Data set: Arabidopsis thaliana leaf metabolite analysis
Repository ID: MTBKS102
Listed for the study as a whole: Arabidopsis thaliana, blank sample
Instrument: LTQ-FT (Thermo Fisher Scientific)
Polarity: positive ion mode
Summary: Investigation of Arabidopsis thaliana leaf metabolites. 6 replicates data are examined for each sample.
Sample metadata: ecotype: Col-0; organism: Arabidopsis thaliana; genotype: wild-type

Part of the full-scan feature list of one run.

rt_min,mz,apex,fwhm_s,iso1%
6.01,875.271,1.8e4,5,-
6.01,504.192,1.8e4,6,-
6.01,702.266,1.6e4,6,-
6.01,1026.373,1.3e4,4,-
6.01,533.155,1.2e4,6,-
6.01,723.195,8.7e3,6,-
6.01,343.124,7.2e3,7,-
6.03,707.221,3.2e4,7,-
6.03,739.159,1.5e4,7,-
6.06,786.182,3.7e4,9,28
6.06,381.072,8.6e3,7,-
6.07,376.042,5.8e3,7,-
6.09,366.109,1.2e4,10,-
6.09,427.076,8.9e3,5,-
6.11,379.038,8.6e3,9,-
6.12,1141.658,1.5e4,14,-
6.14,249.206,3.2e4,33,-
6.14,1123.624,8.6e3,13,-
6.18,378.036,2.8e4,6,-
6.18,810.387,3.7e3,5,-
6.21,560.079,3.8e4,7,-
6.26,263.016,1.2e4,7,-
6.26,377.041,9.5e3,6,-
6.27,242.087,9.5e3,7,-
6.29,610.284,3.6e4,19,-
6.29,440.097,2.1e4,6,-
6.29,244.093,2.0e4,6,-
6.29,379.038,8.0e3,6,-
6.35,311.995,1.7e4,17,-
6.35,1118.722,1.5e4,12,112
6.40,861.089,3.3e4,5,-
6.40,276.003,3.0e4,5,-
6.41,585.109,3.8e4,5,-
6.41,939.166,3.3e4,5,-
6.44,913.064,3.6e4,7,-
6.44,1103.704,2.5e4,16,-
6.44,953.422,2.0e4,16,-
6.49,613.159,2.7e4,7,-
6.56,307.083,2.2e4,15,-
6.56,1123.625,1.2e4,7,-
